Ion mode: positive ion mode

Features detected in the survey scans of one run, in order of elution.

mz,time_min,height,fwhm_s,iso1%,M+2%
145.954,11.96,2.0e1,5,-,-
158.012,11.96,1.6e1,5,-,-
165.063,11.97,8.1e0,3,-,-
709.500,11.97,4.1e0,5,-,-
415.287,11.98,3.4e1,4,-,-
143.961,11.99,4.7e1,4,-,-
446.300,12.00,1.2e1,5,-,-
159.964,12.00,1.1e1,5,-,-
102.519,12.00,8.0e0,4,-,-
204.972,12.00,4.1e0,3,-,-
108.028,12.01,1.0e1,4,-,-
139.991,12.02,4.2e1,13,-,-
115.969,12.02,1.5e1,5,-,-
282.894,12.02,8.5e0,4,-,-
101.003,12.02,6.1e0,5,-,-
102.034,12.02,8.8e0,5,-,-
112.952,12.02,7.0e0,6,-,-
113.968,12.04,4.4e1,3,-,-
100.009,12.04,1.5e1,5,-,-
245.868,12.04,9.6e0,5,-,-
111.523,12.05,5.1e1,8,-,-
139.025,12.05,1.7e1,5,-,-
113.015,12.06,3.7e1,13,-,-
126.969,12.06,1.6e1,5,-,-
154.971,12.07,4.5e1,7,-,-
490.329,12.08,1.3e1,5,-,-
499.383,12.08,6.1e0,3,-,-
112.518,12.08,3.0e1,4,-,-
108.030,12.08,3.0e0,4,-,-
100.013,12.09,1.6e1,8,-,-
142.993,12.12,1.2e1,6,-,-
178.991,12.12,9.5e0,6,-,-
114.017,12.12,8.1e0,5,-,-
287.907,12.12,6.1e0,4,-,-
528.381,12.13,8.1e0,3,-,-
358.255,12.13,2.2e1,3,-,-
129.056,12.13,6.1e0,4,-,-
186.970,12.14,7.5e1,4,-,-
147.959,12.14,9.4e0,9,-,-
109.516,12.14,7.1e0,4,-,-
102.092,12.14,6.1e0,4,-,-
127.969,12.14,3.9e0,3,-,-
143.954,12.15,3.8e1,5,-,-
138.988,12.16,7.1e0,3,-,-
496.346,12.17,4.9e1,3,-,-
113.019,12.17,4.4e1,5,-,-
165.988,12.18,3.7e1,8,-,-
101.008,12.18,7.1e0,3,-,-
489.336,12.19,3.6e1,4,-,-
139.986,12.19,4.3e1,7,-,-
110.522,12.19,1.2e1,6,-,-
484.403,12.19,1.1e1,4,-,-
182.006,12.19,6.1e0,4,-,-
100.510,12.20,4.9e1,29,-,-
371.257,12.20,2.7e1,4,-,-
102.004,12.20,4.0e0,9,-,-
445.311,12.21,7.0e1,4,-,-
223.990,12.21,6.3e1,6,-,-
142.990,12.21,1.7e1,7,-,-
113.968,12.22,3.5e1,8,-,-
112.516,12.22,2.9e1,4,-,-
130.980,12.22,2.1e1,5,-,-
336.294,12.22,7.1e0,3,-,-
100.018,12.23,1.2e1,6,-,-
141.959,12.24,6.5e1,6,-,-
113.018,12.24,3.4e1,4,-,-
103.503,12.24,7.1e0,7,-,-
167.979,12.24,8.1e0,4,-,-
130.019,12.24,8.1e0,4,-,-
186.962,12.25,7.2e1,5,-,-
188.977,12.25,8.1e0,5,-,-
196.989,12.25,7.8e0,4,-,-
160.998,12.25,4.1e0,4,-,-
111.521,12.28,5.3e1,3,-,-
143.037,12.28,4.7e0,4,-,-
113.957,12.29,2.4e1,6,-,-
114.022,12.30,8.0e0,3,-,-
165.983,12.30,3.8e1,6,-,-
126.967,12.30,1.4e1,4,-,-
182.969,12.31,9.2e1,8,-,-
102.512,12.31,1.3e1,4,-,-
142.967,12.31,7.9e0,5,-,-
102.092,12.31,6.9e0,5,-,-
137.969,12.32,1.8e1,7,-,-
143.001,12.32,1.6e1,4,-,-
113.927,12.32,4.6e0,4,-,-
131.536,12.32,3.0e0,3,-,-
151.990,12.33,1.7e1,7,-,-
196.984,12.33,7.1e0,4,-,-
496.337,12.34,5.1e1,4,-,-
137.980,12.34,1.6e1,4,-,-
200.982,12.34,1.4e1,2,-,-
293.888,12.34,6.1e0,4,-,-
111.516,12.35,4.6e1,5,-,-
155.962,12.35,1.3e1,5,-,-
522.341,12.35,1.3e1,5,-,-
161.978,12.35,3.0e0,5,-,-
130.009,12.36,9.1e0,5,-,-
108.965,12.36,5.5e0,5,-,-
149.948,12.37,2.3e1,6,-,-
258.896,12.37,1.3e1,4,-,-
114.017,12.38,9.1e0,4,-,-
142.952,12.38,4.1e0,3,-,-
109.021,12.40,5.1e0,6,-,-
410.326,12.40,4.1e0,4,-,-
153.986,12.41,1.4e1,5,-,-
100.012,12.41,1.9e1,8,-,-
166.977,12.41,1.7e1,5,-,-
101.510,12.41,1.1e1,4,-,-
522.314,12.41,9.3e0,6,-,-
144.997,12.41,9.1e0,3,-,-
561.353,12.41,6.1e0,6,-,-
101.010,12.43,9.7e0,11,-,-
110.521,12.43,6.5e0,4,-,-
101.069,12.44,2.6e1,3,-,-
126.973,12.44,1.6e1,8,-,-
117.949,12.44,5.1e0,5,-,-
271.883,12.44,4.1e0,4,-,-
110.019,12.45,7.0e1,36,-,-
113.018,12.45,3.7e1,5,-,-
144.982,12.46,1.7e1,5,-,-
291.871,12.46,7.1e0,3,-,-
112.517,12.47,2.9e1,4,-,-
180.971,12.47,7.6e0,6,-,-
108.960,12.48,1.1e1,7,-,-
173.001,12.48,6.3e0,4,-,-
181.997,12.48,6.1e0,6,-,-
510.494,12.48,3.0e0,5,-,-
141.961,12.49,7.3e1,7,-,-
130.012,12.49,1.1e1,5,-,-
523.312,12.49,5.1e0,6,-,-
111.457,12.49,3.0e0,4,-,-
149.951,12.50,2.5e1,4,-,-
223.989,12.51,8.5e1,7,-,-
137.965,12.51,1.4e1,5,-,-
159.971,12.51,1.1e1,5,-,-
102.092,12.51,8.1e0,6,-,-
114.019,12.52,1.4e1,8,-,-
100.009,12.52,1.8e1,3,-,-
413.259,12.53,5.1e0,4,-,-
154.992,12.54,2.7e1,4,-,-
139.015,12.54,1.3e1,4,-,-
101.001,12.54,7.1e0,3,-,-
579.644,12.54,4.1e0,4,-,-
108.023,12.55,1.4e1,10,-,-
179.982,12.55,4.1e0,4,-,-
154.963,12.56,4.1e1,3,-,-
201.001,12.56,9.9e0,5,-,-
158.965,12.57,8.7e1,15,-,-
473.333,12.57,2.0e1,4,-,-
183.968,12.57,1.9e1,4,-,-
112.955,12.57,6.1e0,4,-,-
130.973,12.57,1.9e1,3,-,-
517.334,12.57,1.5e1,3,-,-
451.361,12.57,8.1e0,6,-,-
103.500,12.57,6.1e0,3,-,-
163.988,12.57,5.1e0,5,-,-
146.974,12.58,1.0e1,3,-,-
111.945,12.60,4.1e0,4,-,-
150.992,12.60,3.0e0,2,-,-
473.346,12.62,3.4e1,4,-,-
223.994,12.62,7.3e1,4,-,-
139.988,12.62,5.4e1,5,-,-
430.315,12.62,1.3e1,7,-,-
149.954,12.62,1.2e1,3,-,-
102.028,12.62,1.0e1,5,-,-
522.352,12.62,8.2e0,5,-,-
252.943,12.62,8.1e0,4,-,-
158.006,12.63,1.8e1,3,-,-
591.620,12.63,3.0e0,5,-,-
112.523,12.64,3.1e1,6,-,-
115.965,12.64,1.4e1,3,-,-
139.023,12.68,1.3e1,7,-,-
115.969,12.68,2.1e1,4,-,-
396.356,12.68,6.1e0,5,-,-
141.965,12.69,9.1e1,7,-,-
113.014,12.69,4.2e1,5,-,-
110.519,12.70,1.4e1,6,-,-
128.952,12.70,1.2e1,5,-,-
256.898,12.72,1.1e1,4,-,-
130.001,12.73,4.4e0,4,-,-
112.516,12.73,4.7e1,8,-,-
125.967,12.73,3.0e1,9,-,-
146.974,12.73,6.1e0,4,-,-
143.962,12.74,5.6e1,6,-,-
354.930,12.74,1.9e1,7,-,-
304.914,12.74,5.1e0,5,-,-
111.521,12.75,6.9e1,27,-,-
137.973,12.75,1.6e1,10,-,-
138.975,12.76,8.1e0,4,-,-
412.811,12.76,3.0e0,5,-,-
126.971,12.77,2.1e1,5,-,-
396.375,12.77,3.0e0,3,-,-
139.991,12.78,5.5e1,6,-,-
140.995,12.78,4.2e1,5,-,-
165.054,12.78,5.1e0,3,-,-
101.067,12.79,2.5e1,3,-,-
151.988,12.79,1.4e1,4,-,-
102.025,12.79,1.1e1,7,-,-
140.987,12.80,4.3e1,4,-,-
